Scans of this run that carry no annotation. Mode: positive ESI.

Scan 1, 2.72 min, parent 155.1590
#peak_mz	INTENSITY
91.0537	16
92.0600	28
93.0663	2
121.0976	74
155.1586	100

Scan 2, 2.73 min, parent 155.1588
#peak_mz	INTENSITY
91.0538	15
92.0600	27
121.0976	71
155.1586	100

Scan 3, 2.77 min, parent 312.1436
#peak_mz	INTENSITY
88.0387	6
138.0908	6
152.0704	29
154.0861	6
161.0951	6
187.1106	6
189.0905	7
192.1016	6
195.1491	9
198.0756	68
202.1223	17
203.1061	21
215.1386	7
220.0967	7
220.1326	12
221.1164	10
222.1128	7
230.1166	25
234.0748	7
234.1102	9
238.1066	14
248.0919	17
248.1272	74
250.1063	7
252.0848	9
252.1214	17
258.1125	9
262.0698	14
266.1009	24
266.1379	100
276.0859	15
276.1220	48
280.0804	6
294.1008	51
294.1327	84
294.1689	16

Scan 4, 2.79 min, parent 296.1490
#peak_mz	INTENSITY
74.0233	1
149.0957	5
160.0752	2
165.0905	10
178.0856	1
186.0757	1
190.1219	1
191.1061	8
192.1013	4
204.1027	1
206.0810	1
208.1328	4
218.1167	1
222.1117	2
223.1323	4
224.1283	1
232.0965	1
232.1324	3
236.0896	1
236.1270	1
238.1067	10
250.1078	6
250.1431	25
251.1465	2
254.1386	3
260.0905	1
260.1279	1
264.0860	1
264.1210	1
268.1185	1
278.0626	1
278.1010	5
278.1362	3
278.1798	1
279.1386	1
296.1498	100

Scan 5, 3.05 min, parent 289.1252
#peak_mz	INTENSITY
215.1040	1
227.1181	1
243.1021	1
245.1283	2
261.1210	1
271.1068	25
271.1331	1
289.1213	100

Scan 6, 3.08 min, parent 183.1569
#peak_mz	INTENSITY
165.1458	100
183.1567	7

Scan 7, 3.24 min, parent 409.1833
#peak_mz	INTENSITY
257.1158	9
285.1108	10
288.1177	9
291.8944	15
299.1265	16
301.1039	10
303.1235	11
313.1080	12
317.1054	13
317.1405	12
319.1221	9
327.1199	20
331.1260	21
335.1269	18
345.1003	11
345.1381	32
346.1248	17
347.1538	19
348.1394	9
349.0981	9
349.1347	38
350.1841	11
355.1165	9
359.1190	15
363.1097	17
363.1501	35
364.1379	9
365.2086	10
373.1324	32
374.1226	10
377.1311	40
377.1679	9
391.0991	33
391.1448	100
391.1855	19
392.1339	12

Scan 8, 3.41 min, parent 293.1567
#peak_mz	INTENSITY
105.0329	3
153.1096	2
171.1201	83
172.1235	6
262.1064	2
275.1460	5
293.1559	100

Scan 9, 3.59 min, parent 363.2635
#peak_mz	INTENSITY
318.1336	1
332.1105	1
345.1424	1
346.1278	1
346.1642	1
363.2628	100

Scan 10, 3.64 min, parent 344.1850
#peak_mz	INTENSITY
58.0648	1
60.0803	1
148.1115	19
149.1146	1
158.0721	18
159.0800	8
160.0878	4
200.9725	5
204.0774	11
205.0806	1
216.9675	2
238.9882	4
243.1006	1
256.9986	1
266.9824	2
284.9934	25
285.9969	1
327.1329	1
344.1846	100

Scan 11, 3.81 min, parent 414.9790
#peak_mz	INTENSITY
89.0591	58
133.0854	37
203.0373	35
323.1256	36
355.1574	43
383.1611	38
387.1493	46
397.1320	100
397.1756	58

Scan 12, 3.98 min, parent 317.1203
#peak_mz	INTENSITY
271.1291	1
317.1197	100

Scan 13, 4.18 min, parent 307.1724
#peak_mz	INTENSITY
185.1356	100
186.1389	8
307.1719	69

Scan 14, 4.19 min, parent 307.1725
#peak_mz	INTENSITY
185.1358	100
186.1391	8
307.1722	69

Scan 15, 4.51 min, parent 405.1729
#peak_mz	INTENSITY
405.1711	100

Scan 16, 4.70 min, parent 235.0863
#peak_mz	INTENSITY
111.0527	1
145.1004	1
147.0804	1
151.0383	2
151.0744	1
161.0959	1
175.0742	1
175.1114	1
179.0691	1
189.0906	1
189.1267	1
193.0849	1
203.0693	1
207.1156	1
207.1365	1
217.0996	2
217.1199	2
220.1248	1
223.0481	1
235.0855	100

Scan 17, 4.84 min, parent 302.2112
#peak_mz	INTENSITY
238.1803	1
242.1024	1
256.0987	1
256.1372	1
257.1286	1
264.2321	1
266.1061	2
270.0779	1
270.1120	1
270.1348	1
274.1081	1
274.1460	1
274.2160	1
284.0898	1
284.1301	1
284.1670	1
302.2103	100

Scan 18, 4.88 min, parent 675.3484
#peak_mz	INTENSITY
176.1065	28
177.1105	4
206.1170	3
216.1019	1
234.1118	3
293.1488	1
601.3461	24
602.3497	12
603.3515	2
675.3462	100

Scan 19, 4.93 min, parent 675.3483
#peak_mz	INTENSITY
73.0345	5
97.0649	6
135.0432	5
149.1880	5
176.1062	25
177.7898	5
184.0755	8
278.7508	5
307.1692	6
374.1922	6
379.7754	6
445.1400	6
455.4122	5
524.1261	8
596.0610	5
601.3464	31
654.8458	6
675.3467	100

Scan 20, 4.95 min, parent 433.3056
#peak_mz	INTENSITY
138.1265	12
156.1006	5
170.1174	10
196.1324	5
306.2414	6
415.2943	24
416.2995	20
433.3085	100

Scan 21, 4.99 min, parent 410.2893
#peak_mz	INTENSITY
167.0699	2
186.0573	12
248.1652	3
272.1293	2
285.1486	2
290.1042	2
290.1384	2
318.1723	2
328.1557	2
329.1374	3
329.1747	3
332.1464	4
333.1322	2
336.1431	3
346.1317	2
346.1643	3
347.1472	5
347.1867	2
350.1242	6
350.1600	4
357.1308	2
360.1447	2
364.1358	2
364.1760	4
365.1604	2
366.1590	2
374.1594	4
374.2207	3
375.1417	3
378.1151	3
378.1530	6
392.1314	3
392.1703	11
392.2050	3
393.1531	3
410.2905	100

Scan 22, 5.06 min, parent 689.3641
#peak_mz	INTENSITY
184.0723	2
190.1220	23
191.1263	3
220.1324	10
221.1356	1
230.1166	1
248.1271	20
249.1312	2
307.1647	3
615.3615	19
616.3671	6
689.3620	100

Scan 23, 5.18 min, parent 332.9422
#peak_mz	INTENSITY
220.9822	2
222.9801	2
227.1063	2
241.1218	3
245.1151	2
269.1160	3
269.1528	3
273.1142	2
273.1442	3
287.1274	4
287.1609	4
289.8981	3
291.1359	2
297.1467	3
301.8990	100
315.1302	5
315.1582	6
332.9431	2

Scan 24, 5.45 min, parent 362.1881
#peak_mz	INTENSITY
110.0576	3
118.0474	3
192.0685	7
210.0790	6
280.1901	8
298.2006	75
344.1873	6
362.1896	100

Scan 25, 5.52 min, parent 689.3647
#peak_mz	INTENSITY
101.0412	1
176.1065	41
177.1126	3
184.0742	2
190.0699	1
206.1168	4
216.1030	1
234.1115	5
293.1492	1
601.3460	33
602.3489	5
689.3624	100

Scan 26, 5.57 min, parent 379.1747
#peak_mz	INTENSITY
135.0794	2
161.0960	2
203.1059	2
213.1259	2
215.1053	2
219.0996	2
229.1208	2
231.1002	2
241.1224	3
245.1149	2
255.1015	2
255.1375	3
259.0950	2
269.1528	3
273.1484	3
283.1320	3
287.1313	2
287.1629	4
297.1463	4
301.1058	2
301.1413	5
305.1382	3
315.1571	6
317.1714	4
319.1180	2
319.1524	5
329.1377	2
333.1332	2
333.1674	8
335.1454	3
343.1523	5
347.1105	5
347.1517	3
361.1250	3
361.1630	11
379.1703	100

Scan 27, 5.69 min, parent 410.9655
#peak_mz	INTENSITY
393.2734	100

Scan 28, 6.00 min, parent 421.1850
#peak_mz	INTENSITY
89.0591	6
95.0486	4
121.0643	11
122.0676	6
133.0852	5
151.0747	5
161.0955	5
165.0896	7
166.0935	5
257.1169	5
273.1471	4
297.1465	6
299.1260	5
311.1249	5
315.1578	6
325.1409	6
329.1381	4
329.1737	6
339.1567	6
343.1516	8
347.1497	4
357.1678	11
357.2047	5
359.1807	7
361.1279	5
361.1659	8
371.1469	5
375.1807	8
377.1566	7
385.1612	7
389.1197	6
389.1564	6
403.1344	5
403.1755	11
403.2136	6
421.1872	100

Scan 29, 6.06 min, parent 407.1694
#peak_mz	INTENSITY
135.0792	3
149.0950	3
161.0951	4
169.1214	4
189.0892	4
203.1042	3
241.1210	4
245.1148	3
255.1361	4
271.1304	3
275.1245	3
283.1314	4
283.1678	4
287.1250	4
301.1404	6
311.1255	5
315.1568	5
325.1773	4
329.1365	6
333.1305	3
333.1680	4
343.1517	8
343.1874	5
347.1472	6
353.1722	4
357.1282	3
361.1629	6
361.1989	4
363.1763	7
371.1443	4
371.1821	6
375.1007	4
375.1369	7
389.1567	10
389.2008	6
407.1642	100

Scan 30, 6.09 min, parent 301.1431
#peak_mz	INTENSITY
111.0802	4
135.0797	4
167.0710	4
171.1168	3
173.0961	3
181.0997	5
187.0747	6
191.0697	6
195.1160	4
199.0745	4
199.1111	17
201.0913	3
213.1269	11
217.0857	5
223.1109	8
227.0695	4
227.1042	4
227.1425	6
237.1272	5
239.1429	3
241.0883	5
241.1215	48
241.1546	5
245.1152	4
255.1368	17
255.1722	5
257.1516	3
259.0951	14
259.1318	19
273.1121	3
273.1460	6
283.0720	8
283.1000	3
283.1319	22
283.1676	12
301.1446	100

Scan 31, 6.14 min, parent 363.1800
#peak_mz	INTENSITY
161.0958	5
165.0901	5
175.1108	4
181.0861	5
187.1108	4
203.1058	5
215.1053	4
217.1210	4
229.1215	5
239.1416	4
243.1008	5
243.1370	5
245.1165	4
257.1147	6
257.1526	5
261.1466	4
267.1358	5
271.1308	4
271.1685	6
275.1262	4
281.1522	7
285.1092	7
285.1476	9
289.1419	6
299.1267	5
299.1623	18
301.1769	4
303.1211	6
303.1577	9
317.1376	8
317.1728	17
327.1563	11
331.1140	5
345.1308	7
345.1675	24
363.1750	100

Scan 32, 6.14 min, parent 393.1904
#peak_mz	INTENSITY
151.0745	8
161.0957	8
172.1321	14
187.1112	7
189.0897	7
191.1055	7
227.1055	8
229.1221	9
231.1362	7
269.1149	8
269.1525	9
273.1103	10
279.1358	7
283.1318	9
287.1258	8
287.1633	9
297.1463	12
305.1371	8
311.1615	8
315.1215	9
315.1577	15
329.1376	9
329.1731	20
331.1512	7
331.1874	7
333.1666	12
347.1466	13
347.1852	10
349.1603	8
357.1303	8
357.1673	18
361.1236	13
361.1636	8
375.1392	17
375.1788	24
393.1931	100

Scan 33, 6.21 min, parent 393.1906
#peak_mz	INTENSITY
177.0909	7
205.1224	7
227.1071	8
231.1369	8
241.1227	9
247.1325	8
255.1365	10
259.1318	8
269.1167	10
269.1536	7
273.1125	7
283.1327	10
283.1687	8
285.1482	7
287.1276	11
287.1636	9
289.2027	15
297.1126	8
297.1476	11
301.1440	11
311.1641	10
315.1233	9
315.1584	19
319.1544	7
325.1785	18
329.1747	15
333.1373	11
333.1685	12
347.1490	9
347.1852	14
349.1616	14
357.1684	16
361.1234	10
375.1402	14
375.1802	25
393.1955	100

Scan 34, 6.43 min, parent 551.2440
#peak_mz	INTENSITY
83.0490	2
133.0642	2
135.0806	2
136.1112	9
139.0745	2
149.0961	2
150.0910	2
151.0756	2
161.0957	2
163.0740	2
171.0626	2
177.0916	2
206.1531	2
216.1382	2
234.1478	5
331.1725	2
355.1923	2
387.1943	2
389.2134	10
397.2025	6
419.2668	2
433.1776	3
438.2158	5
451.1905	9
455.2428	4
456.2263	2
459.0822	4
461.2719	2
469.1991	2
471.7268	2
474.1889	5
492.2041	8
497.2545	27
515.2686	6
533.2301	63
551.2431	100

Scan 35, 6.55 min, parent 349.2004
#peak_mz	INTENSITY
123.0800	3
151.0748	35
159.1165	4
173.1322	5
177.0901	5
189.1266	14
205.1206	3
207.1371	40
211.1480	3
215.1060	5
229.1209	4
229.1569	4
243.1370	4
247.1314	3
253.1575	4
257.1154	4
257.1519	4
261.1469	4
271.1317	5
271.1693	7
275.1263	16
285.1456	6
285.1837	4
289.1434	6
289.1784	7
293.1371	7
303.1589	6
303.1928	4
305.2120	3
313.1427	5
313.1786	10
317.1017	3
317.1387	3
331.1528	9
331.1894	22
349.2015	100

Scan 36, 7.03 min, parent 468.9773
#peak_mz	INTENSITY
169.0125	5
174.0669	12
175.0746	5
186.0152	2
300.9705	1
324.0615	1
326.9502	1
342.0717	1
468.9759	100

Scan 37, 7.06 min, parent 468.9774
#peak_mz	INTENSITY
169.0126	5
174.0670	12
175.0748	5
186.0152	2
209.1161	1
219.1370	1
300.9707	1
324.0622	1
326.9501	1
342.0721	1
468.9763	100

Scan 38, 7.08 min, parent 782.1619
#peak_mz	INTENSITY
144.1006	2
184.0723	24
236.1487	7
290.1573	3
490.3136	6
508.3240	47
510.3336	3
526.3349	100
654.2419	5

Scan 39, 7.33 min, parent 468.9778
#peak_mz	INTENSITY
123.1165	1
133.1011	1
135.0807	1
161.0956	1
169.0126	4
174.0670	10
175.0748	4
186.0156	2
189.0905	1
227.1053	1
255.1382	1
300.9712	1
324.0623	1
326.9503	2
327.0474	1
342.0716	2
391.1870	1
425.1886	1
433.1783	1
450.3174	1
451.2093	1
468.9761	100

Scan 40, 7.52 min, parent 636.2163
#peak_mz	INTENSITY
86.0958	2
104.1064	5
184.0726	100
490.3160	10
508.3244	33
636.2244	3

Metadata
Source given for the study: environmental samples
Instrument: LTQ Orbitrap Elite
Material: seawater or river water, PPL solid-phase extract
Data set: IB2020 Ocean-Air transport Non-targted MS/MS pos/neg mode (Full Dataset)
